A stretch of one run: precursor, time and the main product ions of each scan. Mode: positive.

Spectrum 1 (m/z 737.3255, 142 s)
m/z 737.3262: 1.000
m/z 735.3572: 0.190
m/z 734.3076: 0.150
m/z 244.1520: 0.195
m/z 213.1063: 0.144
m/z 159.0690: 0.424
m/z 135.0285: 0.172
m/z 129.0764: 0.863
m/z 116.0433: 0.464
m/z 110.0433: 0.157

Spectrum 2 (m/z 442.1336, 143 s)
m/z 341.1422: 0.180
m/z 309.1151: 0.139
m/z 226.1016: 0.080
m/z 197.1106: 0.107
m/z 169.1124: 0.301
m/z 136.0338: 0.096
m/z 135.0301: 1.000
m/z 116.0434: 0.147
m/z 89.0077: 0.304
m/z 86.0651: 0.088

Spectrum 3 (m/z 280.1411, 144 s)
m/z 280.1409: 0.190
m/z 221.0630: 0.062
m/z 197.1091: 0.047
m/z 144.0778: 0.111
m/z 120.0532: 0.038
m/z 91.0240: 0.242
m/z 86.0012: 0.050
m/z 84.9973: 1.000
m/z 84.0494: 0.045

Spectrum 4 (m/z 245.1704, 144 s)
m/z 229.1172: 0.065
m/z 201.0470: 0.062
m/z 159.0690: 0.108
m/z 132.0548: 0.055
m/z 125.0703: 0.109
m/z 91.0242: 0.062
m/z 87.0696: 0.059
m/z 86.0653: 1.000
m/z 84.9970: 0.075
m/z 69.0365: 0.069

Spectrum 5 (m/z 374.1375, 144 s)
m/z 243.0907: 0.136
m/z 242.0879: 1.000
m/z 224.0766: 0.033
m/z 212.0757: 0.114

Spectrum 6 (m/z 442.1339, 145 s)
m/z 341.1424: 0.184
m/z 309.1152: 0.077
m/z 197.1083: 0.086
m/z 185.0741: 0.088
m/z 169.1118: 0.174
m/z 135.0302: 1.000
m/z 116.0436: 0.118
m/z 89.0082: 0.341
m/z 86.0654: 0.085
m/z 70.0314: 0.089

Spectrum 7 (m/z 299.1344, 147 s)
m/z 299.1335: 0.986
m/z 297.1677: 0.745
m/z 297.1205: 0.394
m/z 280.0959: 0.401
m/z 256.0931: 1.000
m/z 215.1003: 0.353
m/z 214.0898: 0.296
m/z 169.0561: 0.312
m/z 146.0372: 0.321
m/z 135.0205: 0.995

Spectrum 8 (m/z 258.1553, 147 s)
m/z 211.1059: 0.087
m/z 199.0773: 0.133
m/z 173.0859: 0.558
m/z 170.0755: 0.101
m/z 144.0778: 0.086
m/z 124.9739: 0.090
m/z 120.0187: 0.079
m/z 97.0353: 0.206
m/z 86.0658: 0.105
m/z 84.9974: 1.000

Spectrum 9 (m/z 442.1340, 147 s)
m/z 309.1162: 0.078
m/z 289.1436: 0.106
m/z 185.1090: 0.106
m/z 185.0746: 0.074
m/z 157.1109: 0.076
m/z 136.0337: 0.095
m/z 135.0304: 1.000
m/z 116.0435: 0.087
m/z 89.0082: 0.329
m/z 86.0658: 0.072

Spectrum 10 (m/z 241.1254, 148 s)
m/z 241.1259: 1.000
m/z 239.1588: 0.553
m/z 212.0762: 0.238
m/z 194.0984: 0.233
m/z 153.1156: 0.642
m/z 126.0287: 0.158
m/z 110.0429: 0.220
m/z 86.0649: 0.294
m/z 84.0140: 0.248
m/z 70.0319: 0.184

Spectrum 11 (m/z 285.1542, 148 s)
m/z 285.1544: 1.000
m/z 283.1514: 0.825
m/z 197.1098: 0.631
m/z 190.0778: 0.125
m/z 174.0647: 0.097
m/z 169.0757: 0.104
m/z 167.0639: 0.131
m/z 120.0540: 0.109
m/z 110.0426: 0.085
m/z 83.0289: 0.131

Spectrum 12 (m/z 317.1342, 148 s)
m/z 317.1379: 0.479
m/z 298.1060: 0.309
m/z 270.1093: 0.362
m/z 256.0928: 0.390
m/z 243.0831: 0.445
m/z 242.0766: 0.728
m/z 231.0959: 0.447
m/z 215.0640: 1.000
m/z 161.0480: 0.344
m/z 147.0315: 0.351

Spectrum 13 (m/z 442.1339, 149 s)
m/z 341.1426: 0.121
m/z 309.1155: 0.103
m/z 289.1423: 0.171
m/z 185.0768: 0.094
m/z 136.0329: 0.077
m/z 135.0304: 1.000
m/z 125.0341: 0.060
m/z 107.0212: 0.066
m/z 89.0079: 0.363
m/z 86.0651: 0.066

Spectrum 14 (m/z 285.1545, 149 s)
m/z 285.1546: 1.000
m/z 283.1521: 0.818
m/z 283.1037: 0.083
m/z 198.1129: 0.096
m/z 197.1093: 0.859
m/z 195.0623: 0.082
m/z 190.0777: 0.107
m/z 167.0619: 0.115
m/z 87.0132: 0.099
m/z 83.0283: 0.126

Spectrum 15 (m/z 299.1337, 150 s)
m/z 299.1329: 0.390
m/z 297.1681: 0.170
m/z 297.1181: 0.085
m/z 281.0992: 0.084
m/z 280.0944: 0.352
m/z 257.0970: 0.168
m/z 256.0935: 1.000
m/z 239.0655: 0.209
m/z 237.1442: 0.103
m/z 135.0195: 0.370

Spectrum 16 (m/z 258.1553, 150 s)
m/z 199.0738: 0.092
m/z 174.0897: 0.122
m/z 173.0864: 1.000
m/z 172.0789: 0.051
m/z 171.0705: 0.057
m/z 170.0751: 0.116
m/z 124.9740: 0.050
m/z 120.0173: 0.065
m/z 97.0355: 0.072
m/z 84.9975: 0.479

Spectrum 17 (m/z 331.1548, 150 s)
m/z 331.1549: 0.936
m/z 246.1161: 0.077
m/z 245.1130: 0.595
m/z 160.0727: 0.122
m/z 159.0694: 1.000
m/z 136.0508: 0.038
m/z 104.0784: 0.038
m/z 87.0134: 0.079

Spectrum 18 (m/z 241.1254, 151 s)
m/z 241.1254: 1.000
m/z 239.1606: 0.194
m/z 196.1154: 0.092
m/z 194.0987: 0.240
m/z 153.1159: 0.358
m/z 126.0304: 0.118
m/z 123.0279: 0.098
m/z 120.0186: 0.158
m/z 86.0656: 0.245
m/z 84.0125: 0.172

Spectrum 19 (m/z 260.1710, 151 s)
m/z 260.1710: 0.115
m/z 217.0809: 0.111
m/z 201.0934: 0.130
m/z 199.0684: 0.110
m/z 173.0859: 0.489
m/z 125.0702: 0.124
m/z 120.0543: 0.602
m/z 116.0437: 0.175
m/z 103.0250: 0.098
m/z 84.9974: 1.000

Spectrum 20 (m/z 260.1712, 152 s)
m/z 260.1715: 0.110
m/z 217.0795: 0.117
m/z 201.0933: 0.139
m/z 199.0678: 0.088
m/z 173.0864: 0.234
m/z 144.0776: 0.072
m/z 125.0705: 0.176
m/z 120.0540: 0.383
m/z 116.0438: 0.085
m/z 84.9974: 1.000

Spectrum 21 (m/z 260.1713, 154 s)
m/z 260.1721: 0.100
m/z 217.0794: 0.138
m/z 201.0934: 0.145
m/z 199.0681: 0.107
m/z 173.0861: 0.247
m/z 172.0779: 0.072
m/z 171.0706: 0.067
m/z 144.0779: 0.069
m/z 120.0546: 0.065
m/z 84.9973: 1.000

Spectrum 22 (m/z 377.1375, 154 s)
m/z 377.1379: 0.334
m/z 359.1260: 0.052
m/z 244.0753: 0.129
m/z 243.0723: 1.000
m/z 216.0599: 0.077
m/z 200.0629: 0.054
m/z 198.0474: 0.052
m/z 172.0659: 0.146

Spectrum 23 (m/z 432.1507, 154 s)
m/z 389.1637: 0.112
m/z 388.1623: 0.446
m/z 329.0854: 0.577
m/z 311.0736: 0.196
m/z 284.0795: 0.140
m/z 283.0770: 0.658
m/z 229.0629: 0.177
m/z 152.0336: 1.000
m/z 135.0031: 0.112
m/z 127.0068: 0.247

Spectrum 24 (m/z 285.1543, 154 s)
m/z 285.1556: 0.526
m/z 283.1382: 0.411
m/z 240.0897: 0.277
m/z 209.1111: 1.000
m/z 184.1126: 0.284
m/z 174.0671: 0.274
m/z 168.0590: 0.267
m/z 167.0639: 0.356
m/z 166.1009: 0.353
m/z 140.0825: 0.638

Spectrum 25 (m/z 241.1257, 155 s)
m/z 239.1581: 0.631
m/z 199.1042: 0.310
m/z 196.1130: 0.371
m/z 179.9998: 0.323
m/z 153.1160: 1.000
m/z 150.1044: 0.539
m/z 123.0311: 0.288
m/z 120.0188: 0.232
m/z 110.0534: 0.288
m/z 94.0360: 0.335

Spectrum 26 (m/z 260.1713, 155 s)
m/z 260.1713: 0.114
m/z 217.0796: 0.087
m/z 201.0939: 0.124
m/z 199.0681: 0.065
m/z 174.0893: 0.077
m/z 173.0862: 0.539
m/z 144.0782: 0.071
m/z 95.0305: 0.068
m/z 91.0241: 0.053
m/z 84.9974: 1.000

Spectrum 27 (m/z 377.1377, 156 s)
m/z 377.1376: 0.369
m/z 359.1262: 0.058
m/z 244.0750: 0.139
m/z 243.0722: 1.000
m/z 216.0593: 0.079
m/z 200.0627: 0.056
m/z 198.0483: 0.047
m/z 172.0657: 0.148

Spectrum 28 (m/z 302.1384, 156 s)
m/z 285.1114: 0.065
m/z 170.0390: 0.197
m/z 160.0721: 0.091
m/z 159.0692: 1.000
m/z 144.0572: 0.083
m/z 142.0407: 0.078
m/z 132.0555: 0.355
m/z 130.0403: 0.130
m/z 116.0435: 0.079
m/z 114.0272: 0.074

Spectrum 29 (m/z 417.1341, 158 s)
m/z 231.1407: 0.404
m/z 225.0853: 0.431
m/z 185.0739: 0.346
m/z 169.1119: 0.405
m/z 137.0213: 1.000
m/z 120.0537: 0.339
m/z 116.0424: 0.352
m/z 110.0437: 0.350
m/z 86.0659: 0.527
m/z 70.0317: 0.405

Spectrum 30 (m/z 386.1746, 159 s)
m/z 241.1037: 0.310
m/z 240.0976: 1.000
m/z 213.0852: 0.121
m/z 211.0882: 0.155
m/z 210.0845: 0.812
m/z 183.0721: 0.180
m/z 155.0591: 0.149
m/z 135.0546: 0.293
m/z 127.0611: 0.142
m/z 94.0350: 0.132

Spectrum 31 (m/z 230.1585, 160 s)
m/z 212.0525: 0.085
m/z 201.0550: 0.077
m/z 200.0520: 0.553
m/z 156.0579: 0.075
m/z 154.0429: 0.089
m/z 116.0436: 0.254
m/z 99.0337: 0.050
m/z 98.0308: 1.000
m/z 87.0132: 0.243
m/z 70.0318: 0.170

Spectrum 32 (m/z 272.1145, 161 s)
m/z 237.0749: 0.128
m/z 227.1092: 0.167
m/z 226.1058: 0.944
m/z 193.0698: 0.148
m/z 191.0659: 0.195
m/z 181.0805: 0.157
m/z 180.0685: 0.179
m/z 179.0650: 1.000
m/z 178.0570: 0.205
m/z 155.0629: 0.202

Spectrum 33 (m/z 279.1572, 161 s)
m/z 234.1338: 0.146
m/z 200.0523: 0.161
m/z 172.0550: 0.126
m/z 164.0488: 0.141
m/z 161.0380: 0.260
m/z 144.0571: 0.130
m/z 132.0559: 0.183
m/z 120.0539: 1.000
m/z 103.0259: 0.209
m/z 86.0657: 0.993

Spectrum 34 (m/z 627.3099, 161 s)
m/z 495.2528: 0.125
m/z 467.2575: 0.386
m/z 397.1836: 0.188
m/z 396.1808: 1.000
m/z 368.1845: 0.349
m/z 339.1573: 0.576
m/z 311.1593: 0.156
m/z 282.1317: 0.209
m/z 243.1288: 0.135
m/z 129.0768: 0.147

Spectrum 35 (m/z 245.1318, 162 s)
m/z 209.1106: 0.574
m/z 199.0676: 0.216
m/z 184.1131: 0.171
m/z 166.1013: 0.190
m/z 159.0693: 1.000
m/z 158.0948: 0.160
m/z 140.0828: 0.403
m/z 132.0558: 0.131
m/z 123.0546: 0.154
m/z 95.0557: 0.206

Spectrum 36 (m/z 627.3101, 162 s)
m/z 495.2516: 0.181
m/z 467.2558: 0.380
m/z 397.1834: 0.198
m/z 396.1809: 1.000
m/z 368.1847: 0.390
m/z 343.1162: 0.259
m/z 339.1567: 0.702
m/z 282.1327: 0.269
m/z 197.1097: 0.170
m/z 129.0771: 0.262

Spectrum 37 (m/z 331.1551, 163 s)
m/z 331.1549: 1.000
m/z 246.1164: 0.096
m/z 245.1131: 0.646
m/z 227.1013: 0.056
m/z 226.0794: 0.043
m/z 160.0727: 0.103
m/z 159.0692: 0.873
m/z 149.0475: 0.074
m/z 135.0305: 0.060
m/z 87.0127: 0.062

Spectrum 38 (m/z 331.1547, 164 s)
m/z 331.1550: 1.000
m/z 246.1167: 0.105
m/z 245.1132: 0.592
m/z 227.1003: 0.056
m/z 226.0809: 0.085
m/z 160.0726: 0.080
m/z 159.0693: 0.781
m/z 149.0475: 0.146
m/z 135.0303: 0.118
m/z 87.0130: 0.083

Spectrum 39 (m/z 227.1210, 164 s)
m/z 200.0508: 0.038
m/z 116.0438: 0.244
m/z 98.0307: 1.000
m/z 95.0554: 0.054
m/z 87.0133: 0.248
m/z 86.0291: 0.045
m/z 70.0317: 0.195

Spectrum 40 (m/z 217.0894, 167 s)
m/z 204.0626: 0.134
m/z 173.0603: 0.477
m/z 158.0738: 0.232
m/z 155.0471: 1.000
m/z 127.0501: 0.171
m/z 113.0321: 0.228
m/z 111.0164: 0.656
m/z 101.0309: 0.166
m/z 99.0152: 0.092
m/z 83.0179: 0.420

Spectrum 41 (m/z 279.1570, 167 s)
m/z 277.1067: 0.428
m/z 234.1331: 0.091
m/z 173.0591: 0.077
m/z 161.0372: 0.136
m/z 155.0478: 0.115
m/z 121.0569: 0.099
m/z 120.0542: 1.000
m/z 107.0210: 0.110
m/z 103.0260: 0.107
m/z 86.0655: 0.267

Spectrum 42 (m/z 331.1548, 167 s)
m/z 331.1551: 1.000
m/z 246.1159: 0.089
m/z 245.1130: 0.629
m/z 227.1009: 0.054
m/z 199.1046: 0.037
m/z 187.1026: 0.098
m/z 160.0723: 0.081
m/z 159.0694: 0.834
m/z 144.0574: 0.042
m/z 87.0131: 0.076

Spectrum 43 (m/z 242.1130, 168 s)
m/z 209.1103: 0.493
m/z 196.0924: 0.251
m/z 140.0827: 0.368
m/z 122.0351: 0.283
m/z 121.0497: 0.258
m/z 119.0335: 0.607
m/z 106.0376: 0.560
m/z 104.0204: 0.388
m/z 94.0348: 0.593
m/z 93.0273: 1.000

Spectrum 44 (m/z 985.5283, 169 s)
m/z 985.5272: 1.000
m/z 896.4780: 0.094
m/z 415.2675: 0.128
m/z 414.2651: 0.554
m/z 356.1727: 0.060
m/z 325.2123: 0.095
m/z 243.0818: 0.060
m/z 227.1431: 0.050
m/z 226.1380: 0.338
m/z 129.0766: 0.067

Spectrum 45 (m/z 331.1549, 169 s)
m/z 331.1549: 1.000
m/z 246.1161: 0.099
m/z 245.1132: 0.624
m/z 227.1012: 0.042
m/z 199.1044: 0.026
m/z 160.0725: 0.085
m/z 159.0693: 0.816
m/z 87.0133: 0.067

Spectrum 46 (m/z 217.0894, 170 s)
m/z 202.0369: 0.081
m/z 173.0598: 0.345
m/z 156.0515: 0.073
m/z 155.0473: 1.000
m/z 127.0494: 0.193
m/z 113.0318: 0.218
m/z 111.0165: 0.768
m/z 101.0307: 0.219
m/z 99.0147: 0.122
m/z 83.0177: 0.491

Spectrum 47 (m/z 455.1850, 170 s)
m/z 293.1080: 0.145
m/z 288.1237: 0.215
m/z 287.1199: 0.888
m/z 274.1654: 0.401
m/z 261.1150: 0.772
m/z 239.0734: 1.000
m/z 228.0429: 0.158
m/z 215.0881: 0.187
m/z 202.0375: 0.190
m/z 185.0755: 0.169

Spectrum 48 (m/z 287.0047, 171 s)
m/z 285.1466: 0.757
m/z 225.0495: 0.056
m/z 200.1073: 0.170
m/z 199.1041: 1.000
m/z 179.0645: 0.253
m/z 178.0567: 0.062
m/z 171.0709: 0.102
m/z 155.9889: 0.418
m/z 108.0164: 0.578
m/z 92.0194: 0.516

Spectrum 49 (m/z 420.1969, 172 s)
m/z 376.2040: 0.145
m/z 317.1289: 0.231
m/z 261.1335: 0.122
m/z 256.1499: 0.228
m/z 255.1459: 1.000
m/z 230.1440: 0.144
m/z 229.1410: 0.898
m/z 197.0747: 0.147
m/z 196.0682: 0.304
m/z 170.0626: 0.843

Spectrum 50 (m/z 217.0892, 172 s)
m/z 173.0609: 0.381
m/z 170.0741: 0.241
m/z 155.0471: 1.000
m/z 153.0485: 0.233
m/z 144.0559: 0.227
m/z 129.0416: 0.258
m/z 115.0271: 0.246
m/z 111.0166: 0.670
m/z 95.0567: 0.221
m/z 91.0234: 0.329

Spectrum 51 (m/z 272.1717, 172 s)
m/z 224.0910: 0.418
m/z 213.0932: 0.188
m/z 187.0669: 0.132
m/z 185.0857: 0.183
m/z 180.0660: 0.188
m/z 179.0647: 1.000
m/z 178.0573: 0.451
m/z 155.0612: 0.223
m/z 111.0529: 0.226
m/z 84.9974: 0.947

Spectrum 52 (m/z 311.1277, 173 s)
m/z 311.1315: 0.318
m/z 309.1134: 0.651
m/z 294.1005: 0.560
m/z 252.0869: 0.792
m/z 232.0599: 0.964
m/z 224.0928: 0.290
m/z 220.0952: 0.458
m/z 218.0787: 0.509
m/z 194.0772: 1.000
m/z 120.0543: 0.605

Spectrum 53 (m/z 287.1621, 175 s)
m/z 287.1631: 0.727
m/z 285.1479: 0.152
m/z 267.0984: 0.141
m/z 239.1023: 0.165
m/z 165.0446: 0.167
m/z 153.0553: 0.218
m/z 152.0480: 0.159
m/z 149.0475: 1.000
m/z 119.0342: 0.122
m/z 104.0208: 0.184

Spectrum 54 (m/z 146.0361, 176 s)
m/z 144.0549: 0.030
m/z 119.0418: 0.083
m/z 118.0384: 0.774
m/z 117.0309: 0.650
m/z 103.0259: 0.058
m/z 92.0272: 0.104
m/z 91.0239: 1.000
m/z 90.0159: 0.060
m/z 89.0080: 0.038

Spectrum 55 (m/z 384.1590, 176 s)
m/z 240.0912: 0.035
m/z 239.0875: 0.292
m/z 238.0818: 1.000
m/z 211.0703: 0.106
m/z 210.0848: 0.359
m/z 183.0716: 0.179
m/z 182.0638: 0.036
m/z 135.0544: 0.172
m/z 134.0464: 0.034
m/z 130.0247: 0.096

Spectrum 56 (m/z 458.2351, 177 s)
m/z 458.2350: 0.447
m/z 309.1462: 0.211
m/z 252.1559: 0.291
m/z 238.1445: 0.222
m/z 237.1439: 1.000
m/z 217.1155: 0.183
m/z 196.0887: 0.143
m/z 156.0543: 0.191
m/z 110.0432: 0.163
m/z 86.0660: 0.165

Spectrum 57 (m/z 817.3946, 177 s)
m/z 434.2233: 0.048
m/z 416.2128: 0.078
m/z 305.1747: 0.113
m/z 288.1666: 0.185
m/z 287.1630: 1.000
m/z 238.0820: 0.044

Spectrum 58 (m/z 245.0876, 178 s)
m/z 227.0759: 0.171
m/z 197.0632: 0.068
m/z 187.0674: 0.065
m/z 159.0616: 0.100
m/z 124.0450: 0.073
m/z 123.0411: 0.770
m/z 122.0336: 1.000
m/z 106.0369: 0.415
m/z 94.0352: 0.356
m/z 84.0497: 0.103

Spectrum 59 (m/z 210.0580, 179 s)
m/z 193.0695: 0.328
m/z 180.0593: 0.238
m/z 168.0439: 0.900
m/z 150.0315: 0.419
m/z 136.0145: 1.000
m/z 135.0074: 0.392
m/z 121.0222: 0.166
m/z 109.0248: 0.352
m/z 108.0175: 0.161
m/z 107.0202: 0.172

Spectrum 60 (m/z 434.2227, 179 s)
m/z 434.2246: 0.072
m/z 432.2070: 0.069
m/z 288.1661: 0.203
m/z 287.1628: 1.000
m/z 285.1468: 0.112
m/z 275.1619: 0.093
m/z 262.1307: 0.064
m/z 257.1512: 0.066
m/z 155.0581: 0.065
m/z 126.0292: 0.080

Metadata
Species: Agaricus semotus
Mass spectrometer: impact HD
Sample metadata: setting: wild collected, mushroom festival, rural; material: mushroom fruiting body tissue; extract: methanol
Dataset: Mount Pisgah Mushrooms 2019 Samples
Repository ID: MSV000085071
